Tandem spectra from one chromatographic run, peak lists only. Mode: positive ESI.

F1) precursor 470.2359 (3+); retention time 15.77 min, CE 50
- Vs > 50 %: 228.4178
- M 5–20 %: 248.9778 243.4695 192.8565

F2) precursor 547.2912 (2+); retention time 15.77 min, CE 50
- Vs > 50 %: 228.4175
- M 5–20 %: 130.5279
- W ≤ 5 %: 215.2092 553.0066 531.2419 818.1608 129.6524 193.2460

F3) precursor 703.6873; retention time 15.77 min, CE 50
- Vs > 50 %: 84.0448 86.0600 638.2441 143.0810

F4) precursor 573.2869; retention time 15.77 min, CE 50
- Vs > 50 %: 70.0651
- S 20–50 %: 84.0809
- M 5–20 %: 161.9697 163.0514

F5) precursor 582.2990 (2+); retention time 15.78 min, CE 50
- Vs > 50 %: 582.3001
- S 20–50 %: 197.1032 171.0765
- M 5–20 %: 143.0812 950.4658 683.3495 228.4126 127.0867 155.0816 651.3192 390.7040 175.1197 214.1295 158.0929 623.3263 140.0818 138.0547 780.4020

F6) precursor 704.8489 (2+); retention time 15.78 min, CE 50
- Vs > 50 %: 228.4278
- S 20–50 %: 704.8536 228.3974 187.1082
- M 5–20 %: 1229.8005 153.7348 710.7642 666.9536

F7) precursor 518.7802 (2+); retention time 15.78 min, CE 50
- Vs > 50 %: 228.4027 228.4354
- M 5–20 %: 129.1021 552.2899 127.0865 119.1423

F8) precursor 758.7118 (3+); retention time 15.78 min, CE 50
- Vs > 50 %: 228.4104
- S 20–50 %: 988.4866 1478.8553 1478.4025 312.7553 1391.9452 439.1337

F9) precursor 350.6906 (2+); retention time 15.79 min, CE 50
- Vs > 50 %: 228.4122
- S 20–50 %: 84.0808 329.1561
- M 5–20 %: 79.3801 232.4835 377.8530

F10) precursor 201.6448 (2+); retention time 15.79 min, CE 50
- Vs > 50 %: 84.0807 70.0650
- S 20–50 %: 72.0807
- M 5–20 %: 228.4296 112.0872 85.0843 60.0555 175.1186 274.1886 63.1805 56.0496 67.7395 71.9216 214.1265 291.6135
- W ≤ 5 %: 61.3230

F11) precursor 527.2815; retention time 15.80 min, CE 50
- Vs > 50 %: 70.0651 84.0811 110.0714
- S 20–50 %: 149.1631 129.1015 468.7962

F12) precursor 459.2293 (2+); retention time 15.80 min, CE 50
- Vs > 50 %: 129.1026 102.0552 228.4246 141.0660
- S 20–50 %: 730.3828 365.6973 186.1222 659.9236 143.0828 181.8667

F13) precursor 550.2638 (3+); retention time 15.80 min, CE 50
- Vs > 50 %: 228.4173
- M 5–20 %: 498.0848 205.2820 286.0579 191.4423 224.7595

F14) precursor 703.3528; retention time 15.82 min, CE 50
- Vs > 50 %: 228.4242
- S 20–50 %: 86.0602
- M 5–20 %: 197.8472 97.4351

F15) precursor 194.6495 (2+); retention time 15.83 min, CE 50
- Vs > 50 %: 84.0807
- M 5–20 %: 86.0962 69.0699 129.1020

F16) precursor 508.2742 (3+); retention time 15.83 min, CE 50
- Vs > 50 %: 228.4238
- M 5–20 %: 626.3332 1443.5754 1452.8187

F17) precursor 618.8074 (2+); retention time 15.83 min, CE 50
- Vs > 50 %: 228.4287
- S 20–50 %: 228.3982 618.8078
- M 5–20 %: 296.7448 224.0682

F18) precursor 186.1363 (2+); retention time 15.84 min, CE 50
- Vs > 50 %: 84.0806
- M 5–20 %: 86.0962 228.4067 69.0699 129.1019

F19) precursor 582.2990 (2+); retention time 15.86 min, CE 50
- Vs > 50 %: 582.3008
- S 20–50 %: 228.4038 197.1038 171.0772 175.1189
- M 5–20 %: 651.3162 155.0809 554.3206 143.0815 660.7913 543.0302

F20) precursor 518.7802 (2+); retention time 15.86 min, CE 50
- Vs > 50 %: 228.4093
- M 5–20 %: 552.2892 129.1023 228.4406 959.1723 428.1429 324.9761
- W ≤ 5 %: 485.4282 220.0415 127.0861

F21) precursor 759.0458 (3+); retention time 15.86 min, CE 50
- Vs > 50 %: 228.4262
- S 20–50 %: 228.3954
- M 5–20 %: 911.9435 162.7672 324.7666 318.0500 296.7668 192.6569

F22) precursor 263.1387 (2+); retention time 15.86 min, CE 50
- Vs > 50 %: 70.0650
- S 20–50 %: 84.0805 86.0962 228.4075 110.0712 84.0442
- M 5–20 %: 249.1353 228.4387 231.1248 69.0697 130.0496 71.0684 222.1924 56.0495 110.2548 64.4261
- W ≤ 5 %: 140.3331 59.3788

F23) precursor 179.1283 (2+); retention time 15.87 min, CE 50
- Vs > 50 %: 84.0807
- M 5–20 %: 72.0804 130.0860 147.1130 129.1021 228.4135

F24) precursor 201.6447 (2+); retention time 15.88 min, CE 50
- Vs > 50 %: 228.4319 228.3991 84.0808
- S 20–50 %: 70.0650 72.0805
- M 5–20 %: 123.8191 56.1756 326.3007 100.1421 158.0080 131.3958 350.5768 167.1192 103.8336 75.8645

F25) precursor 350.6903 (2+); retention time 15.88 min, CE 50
- Vs > 50 %: 228.4168
- S 20–50 %: 84.0809 457.2090
- M 5–20 %: 329.1559 127.0854 144.0260

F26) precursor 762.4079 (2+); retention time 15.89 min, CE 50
- Vs > 50 %: 228.4320 228.3999
- S 20–50 %: 762.4094
- M 5–20 %: 307.9352 222.9876 989.4631 176.3603

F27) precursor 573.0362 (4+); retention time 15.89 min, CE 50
- Vs > 50 %: 228.4236
- M 5–20 %: 189.6235 557.0423

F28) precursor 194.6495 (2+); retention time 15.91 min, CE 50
- Vs > 50 %: 84.0808
- S 20–50 %: 228.4318 228.3995
- M 5–20 %: 56.0495 86.0961 135.0438 384.0289 128.8372 154.6193 61.4337

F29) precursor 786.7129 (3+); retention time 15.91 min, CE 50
- Vs > 50 %: 228.4315 228.3997
- S 20–50 %: 180.8239 171.0759 377.4939 305.7423 307.3403

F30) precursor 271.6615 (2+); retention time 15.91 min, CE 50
- Vs > 50 %: 70.0650
- M 5–20 %: 228.4051 127.0864 232.1418 140.0817 77.6066 85.5832 72.2077
- W ≤ 5 %: 103.5035 166.4372 414.6332 73.1081 157.5606

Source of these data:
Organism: Escherichia coli
Acquired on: Thermo Orbitrap Exploris 240
Dose: 4x MIC
Time: 2 h
Strain: clinical isolate
Material: culture supernatant
Title: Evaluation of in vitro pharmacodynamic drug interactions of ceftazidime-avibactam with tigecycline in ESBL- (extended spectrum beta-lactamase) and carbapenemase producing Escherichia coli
